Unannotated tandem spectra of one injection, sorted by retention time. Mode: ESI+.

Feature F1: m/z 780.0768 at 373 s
mz,intensity
184.0732,59
185.0769,5
575.5079,4
597.4863,17
624.5119,3
721.4758,19
758.5726,54
759.5726,100
760.5749,50

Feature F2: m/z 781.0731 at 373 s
mz,intensity
124.9994,8
146.9815,19
184.0735,100
185.0749,15
186.0779,11
367.1880,6
478.3263,5
575.5039,22
597.4853,94
598.5000,26
624.5084,5
639.5422,6
721.4861,94
722.4541,4
722.4847,32
758.5585,38
758.5836,23
759.5748,44
760.5714,57
761.5765,29
762.5716,6
762.5947,14
781.0841,9

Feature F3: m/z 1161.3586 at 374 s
mz,intensity
184.0719,14
598.4868,2
721.4555,4
758.5734,100
759.5727,24
760.5652,4
760.5991,5
780.5523,44
781.5548,35
782.5687,96
783.5762,12
784.5753,7
804.5498,23
805.5532,26
806.5659,22

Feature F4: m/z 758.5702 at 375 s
mz,intensity
86.0973,1
124.9993,3
166.0623,1
184.0719,24
184.8574,2
184.9650,1
185.0635,2
185.1666,2
478.3292,1
496.3390,3
502.3279,1
575.5025,1
756.1481,7
758.5649,100

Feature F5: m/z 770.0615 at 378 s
mz,intensity
184.0734,5
579.5334,13
580.5388,100
581.5421,17
721.4857,2
752.5548,7
753.5576,2
758.5684,13
759.5710,13
770.0596,4

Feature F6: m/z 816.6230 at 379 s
mz,intensity
184.0739,15
758.5695,100
808.5869,3

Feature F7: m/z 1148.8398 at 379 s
mz,intensity
184.0749,11
597.4810,4
662.6041,2
721.4688,3
721.4959,5
758.5670,83
759.5733,32
760.5649,3
780.5475,96
781.5536,40
1148.8383,100

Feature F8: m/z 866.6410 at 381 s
mz,intensity
184.0730,12
808.5847,100
866.6320,30

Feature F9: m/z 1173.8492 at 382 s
mz,intensity
184.0753,10
597.4919,3
622.4730,3
745.4831,2
746.4803,2
746.5781,6
747.4962,2
758.5707,34
759.5771,17
760.5536,2
771.4884,3
780.5489,40
781.5560,20
782.5673,14
783.5665,4
783.5886,3
784.5756,24
784.6046,11
785.5977,10
804.5428,10
805.5491,8
806.5649,39
807.5730,12
808.5892,15
809.5920,11
830.5711,11
831.6025,2
1173.8409,100

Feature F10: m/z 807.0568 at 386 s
mz,intensity
124.9999,3
146.9817,3
184.0734,100
601.5225,7
623.5005,44
624.5082,5
747.4964,39
748.4965,7
784.5751,3
784.5997,3
785.5912,4
786.5934,3
807.0668,12

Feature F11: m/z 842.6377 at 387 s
mz,intensity
184.0732,12
784.5865,100
842.6342,25

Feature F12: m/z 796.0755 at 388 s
mz,intensity
184.0731,74
185.0763,4
186.0765,3
623.5013,11
624.5060,8
747.4924,14
748.4988,12
766.5699,6
784.5815,100
785.5867,80
790.5735,3
794.0451,2
796.0745,27

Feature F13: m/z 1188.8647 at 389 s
mz,intensity
184.0728,12
758.5843,2
766.5659,4
782.5778,2
784.5817,100
785.5869,64
786.5909,5
786.6256,2
799.6154,2
806.5567,6
806.5873,4
807.5638,22
808.5811,57
809.5905,32
810.6074,6
831.5638,3
1188.8539,98

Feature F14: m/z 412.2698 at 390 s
mz,intensity
100.1121,17
166.0638,3
295.1963,6
296.2023,3
317.1922,6
319.1933,8
320.1853,3
320.2042,8
345.2097,100
346.2153,68
395.2044,5
395.2718,4
412.2736,75

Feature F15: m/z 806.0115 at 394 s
mz,intensity
124.9991,4
184.0724,100
185.0761,6
622.4829,5
623.4990,15
664.5446,4
746.4872,7
747.4816,8
747.5056,10
758.5573,2
758.5728,2
780.5579,3
784.5833,52
785.5797,2
785.6013,5
786.5814,2
786.6076,3
796.5920,5
803.9870,5
806.0186,6

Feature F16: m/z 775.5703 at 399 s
mz,intensity
184.0739,19
185.0765,4
186.0789,4
292.2989,3
385.2736,86
386.2773,100
390.2784,52
391.2808,43
508.2811,5
509.2858,9
633.5276,4
634.5287,48
757.5325,7
760.5848,10
761.5933,4
768.5892,7
772.5830,5
773.5840,3

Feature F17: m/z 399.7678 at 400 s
mz,intensity
86.0966,2
125.0003,2
162.9491,2
163.0143,3
295.1973,15
319.1866,3
321.2101,100
399.7706,31

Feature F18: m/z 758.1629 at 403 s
mz,intensity
184.0733,100
185.0738,2

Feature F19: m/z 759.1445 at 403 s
mz,intensity
125.0016,4
184.0733,100
185.0753,10
756.5621,3
757.5419,3

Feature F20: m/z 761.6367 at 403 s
mz,intensity
86.0982,5
125.0001,11
166.0629,2
184.0727,100
184.8561,3
184.9618,5
185.0751,38
496.3387,3
497.3441,5
578.5222,3
759.1584,17

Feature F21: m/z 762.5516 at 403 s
mz,intensity
86.0979,2
124.9998,6
184.0730,100
185.0758,54
186.0775,28
760.1537,8

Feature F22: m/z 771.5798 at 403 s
mz,intensity
184.0730,100
185.0756,14
599.5021,8
723.4930,12
760.5837,84
761.5898,4

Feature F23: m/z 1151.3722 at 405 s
mz,intensity
184.0742,8
599.4893,3
723.4868,12
760.5853,75
761.5916,7
762.5934,2
774.5962,3
782.5665,100
783.5698,7
1023.2490,2
1151.3604,54

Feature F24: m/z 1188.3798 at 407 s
mz,intensity
184.0737,7
723.4881,5
760.5820,55
761.5876,7
782.5644,68
783.5698,8
784.6006,3
786.5995,5
794.5986,5
797.5052,4
808.5740,11
809.5648,2
810.5961,2
811.5878,2
822.5969,2
828.5278,2
832.5836,5
833.5889,2
834.5977,31
835.6241,2
856.5801,48
1188.3638,100

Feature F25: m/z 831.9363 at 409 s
mz,intensity
124.9995,4
146.9814,4
184.0730,100
185.0758,13
186.0771,8
467.3558,5
648.5693,73
649.5109,16
748.5898,3
772.4954,5
772.5586,60
773.5272,14
786.5944,17
810.5995,83
811.6054,78
812.5936,21
812.6339,8
813.6531,5

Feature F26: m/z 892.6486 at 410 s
mz,intensity
184.0731,8
651.5364,2
652.5416,9
793.5581,12
794.6790,3
834.5990,100
892.6576,17

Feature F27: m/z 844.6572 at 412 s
mz,intensity
184.0729,13
786.6004,100

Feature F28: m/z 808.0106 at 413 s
mz,intensity
124.9991,2
184.0734,63
185.0763,7
603.5255,2
625.5253,11
749.5066,13
786.5985,66
787.6054,100
788.6050,47

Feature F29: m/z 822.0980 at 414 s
mz,intensity
124.9971,3
184.0738,100
185.0738,10
185.0858,4
552.3539,3
626.5218,5
649.5250,3
650.5286,2
679.9370,6
680.5642,6
774.5042,2
786.5959,19
786.6177,9
787.6024,26
787.6429,3
788.5765,4
788.6147,7
789.6193,6
808.5324,2
808.5837,26
809.5891,10
810.6025,52
811.5994,25
811.6508,3
812.5969,3
819.0330,5

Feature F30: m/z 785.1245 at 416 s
mz,intensity
124.9988,3
184.0728,100
185.0768,7
599.5132,2
603.5358,4
625.5155,3
723.4879,2
724.4911,5
749.5103,3
750.5139,2
760.5406,2
760.5836,24
761.5887,22
782.5717,29
783.5721,29

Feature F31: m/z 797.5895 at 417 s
mz,intensity
184.0735,100
185.0766,10
625.5157,10
749.5089,14
786.6016,99
787.6064,4

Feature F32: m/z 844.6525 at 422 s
mz,intensity
184.0732,12
786.6022,100
844.6414,41

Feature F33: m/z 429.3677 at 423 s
mz,intensity
100.1150,6
109.1025,3
137.0921,12
149.0930,15
157.0940,4
159.1216,3
163.1147,32
165.0917,100
175.1204,7
177.0938,13
191.1059,20
204.1073,5
205.1241,31
219.1400,8
233.1565,13
261.1859,3
303.2319,4
304.1296,4
317.2672,9
367.2002,3
383.3418,14
383.3824,7
399.2635,7
399.2918,13
401.3442,10
411.3680,12
414.3512,5

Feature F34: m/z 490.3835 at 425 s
mz,intensity
83.0881,16
84.0778,4
100.1122,100
149.0211,4
279.1508,7
391.2835,6
407.2398,10
473.3711,19

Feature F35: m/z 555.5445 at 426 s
mz,intensity
253.2693,2
264.2672,14
265.2710,33
266.2749,22
267.2793,8
283.2823,4
284.2852,4
507.5262,3
517.5171,2
519.5269,10
535.5278,8
537.5359,100
555.5475,23

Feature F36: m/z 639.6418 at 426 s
mz,intensity
88.1133,37
252.2686,2
264.2673,29
282.2801,5
504.5136,3
516.5168,9
534.5235,77
540.5343,4
552.5352,27
622.3199,7
622.4050,2
639.6398,100

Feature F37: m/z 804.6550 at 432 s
mz,intensity
184.0731,38
185.0779,4
385.2749,5
386.2738,9
387.2820,6
418.3069,5
419.3095,5
420.3172,4
579.5351,7
580.5384,28
621.4859,6
624.5864,2
642.6001,4
663.5691,37
745.4630,3
746.6048,100
762.5898,2
775.0955,3
784.5905,4
785.5732,4
786.5864,6

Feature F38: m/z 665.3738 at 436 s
mz,intensity
159.0801,3
215.0788,3
215.1426,13
223.0507,4
241.0653,3
259.0701,7
271.2079,5
279.1158,3
297.1207,4
297.1353,4
305.0331,2
315.1349,5
335.1745,5
353.1921,5
361.0926,5
417.1532,2
447.2365,3
455.1241,4
485.2710,6
511.2008,9
567.2634,51
605.3118,24
605.3420,2
623.3274,100
665.3723,44

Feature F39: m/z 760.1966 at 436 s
mz,intensity
184.0732,100
185.0743,4
758.2098,4

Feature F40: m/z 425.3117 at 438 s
mz,intensity
86.1028,1
93.0731,1
104.1067,1
118.9196,1
136.9320,1
162.9461,14
166.0638,1
184.0732,2
222.0197,3
240.0324,2
262.2545,10
264.2702,3
307.2105,1
381.1507,1
395.7692,1
402.3023,1
404.3102,1
416.3063,15
425.3114,100

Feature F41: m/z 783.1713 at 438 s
mz,intensity
125.0028,6
146.9800,11
184.0745,100
236.2363,14
602.6117,10
748.5653,18
758.5692,7
760.5756,28
760.6114,31
765.6356,28

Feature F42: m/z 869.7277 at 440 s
mz,intensity
184.0734,15
811.6663,100
869.7211,16

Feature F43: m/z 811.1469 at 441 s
mz,intensity
146.9812,3
184.0735,100
605.5530,4
627.5337,16
628.5359,6
650.5847,5
751.5262,20
752.5300,9
774.5773,7
788.6176,33
793.6606,4
809.0734,3

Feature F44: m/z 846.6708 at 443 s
mz,intensity
184.0735,11
788.6169,100
846.6588,34

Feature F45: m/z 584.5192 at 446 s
mz,intensity
285.2413,4
311.2591,12
313.2755,18
339.2904,4
549.4835,100
567.4978,5
584.5256,24

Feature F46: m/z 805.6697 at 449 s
mz,intensity
143.1559,4
184.0735,15
185.0770,1
359.2629,1
360.2628,1
385.2782,1
386.2797,1
446.3431,1
622.4901,1
622.6241,1
664.5765,2
746.4905,2
746.5699,2
746.6148,2
747.6132,3
749.5071,1
749.5493,1
773.6591,1
774.6426,1
776.0827,1
788.6205,1
789.6284,1
795.6221,1
795.6495,1
796.6453,1
799.6537,1
800.6887,1
805.6702,100

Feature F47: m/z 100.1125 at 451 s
mz,intensity
53.0426,4
55.0577,100
83.0878,76
100.1146,71

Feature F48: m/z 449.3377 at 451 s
mz,intensity
59.0636,90
162.9436,13
250.2532,8
350.3368,13
350.3524,10
410.3058,4
410.3169,12
419.3093,100
419.8140,11
449.3365,89

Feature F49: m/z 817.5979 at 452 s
mz,intensity
184.0729,100
185.0754,26
186.0774,16
758.5762,6
758.6171,9
759.5760,87
761.5640,5
761.5940,7
812.6159,6
813.6905,12
814.6257,11

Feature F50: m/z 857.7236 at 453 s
mz,intensity
184.0729,26
674.5177,3
798.5159,4
799.6638,100
857.7227,17

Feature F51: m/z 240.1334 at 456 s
mz,intensity
59.0564,3
84.0858,2
85.0420,39
127.0842,61
149.0261,4
156.0337,7
164.0762,5
181.0963,3
181.1314,4
195.1166,3
198.0811,3
198.1417,1
223.1178,21
240.1342,100

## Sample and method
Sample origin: Homo sapiens
Sample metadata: method: reversed-phase LC-MS, positive mode, QTOF; material: plasma; clinical group: healthy control; treatment: rest
Title: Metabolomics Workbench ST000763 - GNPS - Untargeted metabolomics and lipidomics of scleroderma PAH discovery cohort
